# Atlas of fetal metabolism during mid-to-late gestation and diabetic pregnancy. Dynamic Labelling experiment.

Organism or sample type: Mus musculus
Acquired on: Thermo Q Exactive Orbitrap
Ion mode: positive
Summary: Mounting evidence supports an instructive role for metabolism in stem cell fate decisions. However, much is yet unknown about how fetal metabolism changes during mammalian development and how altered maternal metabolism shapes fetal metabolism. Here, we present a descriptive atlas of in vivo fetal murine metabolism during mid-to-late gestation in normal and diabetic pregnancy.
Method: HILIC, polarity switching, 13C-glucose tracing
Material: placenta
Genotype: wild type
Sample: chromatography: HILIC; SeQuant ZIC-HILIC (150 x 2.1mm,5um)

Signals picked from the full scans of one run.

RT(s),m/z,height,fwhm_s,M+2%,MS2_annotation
734,189.1340,2.1e5,21,-,C7H17N4O2+
738,161.1280,1.2e6,21,-,N-Methyllysine; C7H16N2O2 [M+H]+
762,322.0755,3.8e5,17,8,C11H16NO10+
762,344.0573,2.9e5,17,9,C11H15NNaO10+
768,84.0811,2.5e5,10,-,
771,112.0870,2.3e5,50,-,
771,129.1019,2.1e5,10,-,
775,147.1123,9.9e6,20,-,
775,130.0859,5.9e6,20,-,C6H12NO2+
775,169.0942,1.2e6,20,-,
775,191.0760,7.3e5,27,-,
775,84.0811,6.5e5,10,-,
775,358.1990,3.9e5,20,5,
775,88.0760,9.8e4,37,-,
775,185.0681,9.4e4,17,5,
778,359.1625,2.3e5,17,-,
778,118.0861,2.3e5,20,-,
778,527.2495,1.5e5,17,-,
781,84.0811,5.0e5,20,-,
781,250.0499,1.5e5,50,-,C7H17KNO4S+
785,231.0683,9.4e4,33,-,
788,148.1157,3.5e5,13,-,
808,104.1071,1.1e6,10,-,
811,175.1184,1.6e7,23,-,Arginine; C6H14N4O2 [M+H]+
811,158.0920,2.0e5,23,-,C6H12N3O2+
811,197.1003,1.9e5,20,-,Arginine; C6H14N4O2 [M+Na]+
811,116.0705,1.5e5,29,-,
811,386.2051,1.2e5,17,-,
815,176.1159,2.2e5,26,-,
815,79.0216,1.4e5,518,-,
815,114.0913,1.3e5,97,-,
815,219.0820,1.2e5,20,-,
815,130.0972,1.1e5,26,-,
818,128.9532,2.9e5,43,-,
818,113.1154,9.7e4,47,-,
824,104.1071,2.4e7,13,-,
824,88.0759,1.0e5,13,-,
831,105.1103,1.4e6,27,-,
831,104.1106,1.9e5,27,-,
834,128.9533,3.6e5,74,-,
838,112.1121,1.1e6,292,-,C7H14N+
861,118.0862,1.9e5,27,-,C5H12NO2+
865,246.1803,7.1e5,24,1,C11H24N3O3+
865,88.0760,1.0e5,41,-,
872,189.1341,3.1e6,24,-,Homoarginine; C7H16N4O2 [M+H]+
878,88.0760,9.9e4,44,-,
919,128.9533,2.5e5,68,-,
919,118.0862,1.9e5,81,-,C5H12NO2+
919,143.0392,1.5e5,81,-,
959,114.0913,1.2e5,20,-,
963,160.0752,1.7e5,68,-,C10H10NO+
963,88.0760,1.0e5,38,-,
973,114.0913,1.2e5,41,-,
977,88.0760,9.8e4,27,-,
977,120.0235,9.7e4,122,-,
1007,88.0760,9.8e4,37,-,
1010,118.0862,1.8e5,23,-,
1017,114.0913,1.3e5,36,-,
1040,88.0760,1.0e5,16,-,
1050,114.0913,1.2e5,13,-,
1063,118.0862,1.7e5,43,-,
1063,88.0760,1.0e5,26,-,
1067,114.0913,1.3e5,20,-,
1086,137.0706,3.7e5,13,-,
1093,88.0760,1.0e5,79,-,
1096,137.0706,5.1e5,20,-,
1109,118.0862,1.8e5,49,-,
1119,114.0913,1.3e5,69,-,
1168,88.0760,1.0e5,46,-,
1214,120.0235,1.8e5,382,-,
1214,104.0707,1.1e5,384,-,C4H10NO2+
1231,143.0392,2.9e5,436,-,
1231,118.0862,1.8e5,134,-,C5H12NO2+
1231,119.0395,9.5e4,91,-,
1234,79.0216,1.7e5,507,-,
1234,114.0913,1.3e5,39,-,
1234,88.0760,1.0e5,39,-,
1260,114.0913,1.2e5,16,-,
1273,88.0760,1.0e5,42,-,C4H10NO+
1273,119.0395,1.0e5,59,-,
1280,104.0707,9.7e4,106,-,
1286,114.0913,1.3e5,23,-,
1286,120.1018,1.1e5,138,-,
1296,250.0500,1.1e5,486,-,C7H17KNO4S+
1306,119.0395,1.1e5,76,-,
1319,239.1381,1.4e5,524,-,C12H19N2O3+
1322,114.0913,1.2e5,17,-,
1325,88.0760,9.8e4,20,-,
1335,194.0841,3.1e5,426,-,C7H16NO3S+
1335,128.9533,1.7e5,219,-,
1339,88.0760,9.2e4,23,-,
1368,79.0216,1.7e5,133,-,
1378,234.0763,9.2e5,276,4,
1378,168.9455,6.5e5,24,-,
1378,212.0323,1.2e5,27,5,
1382,276.1947,1.4e6,14,-,C17H26NO2+
1382,316.1870,3.2e5,14,-,
1382,290.2677,2.2e5,14,-,
1382,405.1978,1.7e5,14,-,
1382,365.2055,1.1e5,14,-,
1382,275.2569,1.0e5,10,-,
1382,234.1843,1.0e5,10,-,
1382,383.2159,9.9e4,14,-,
1385,149.0229,6.8e5,14,-,
1385,228.1950,3.0e5,14,-,C13H26NO2+
1385,172.1326,3.0e5,14,-,C9H18NO2+
1385,230.2470,2.4e5,14,-,
1385,258.2781,2.3e5,14,-,
1385,313.1420,1.9e5,14,-,
1385,205.0853,1.8e5,14,-,
1385,109.1012,1.7e5,17,-,
1385,114.0913,1.5e5,73,-,
1385,155.1062,1.4e5,14,-,
1385,91.0545,1.1e5,14,-,
1385,140.9711,1.1e5,40,-,
1388,338.3402,8.9e5,13,-,FA 22:1 amide; C22H43NO [M+H]+
1388,279.0922,8.4e5,13,-,
1388,256.2624,1.9e5,13,-,
1388,237.1952,9.8e4,17,-,
1398,202.1795,1.6e5,37,-,
1398,88.0760,1.4e5,92,-,
1398,663.4510,1.3e5,24,11,
1471,118.0862,1.5e5,136,-,C5H12NO2+
1495,118.0861,1.6e5,27,-,
1498,79.0216,1.2e5,44,-,
1529,114.0912,1.4e5,89,-,
1566,118.0862,1.5e5,17,-,
1580,79.0216,1.2e5,140,-,
1584,114.0913,1.4e5,44,-,
1587,118.0862,1.6e5,17,-,
1597,112.1121,4.8e6,206,-,C7H14N+
1604,114.0913,1.4e5,44,-,
1628,114.0914,1.2e5,20,-,
1645,118.0862,1.8e5,65,-,
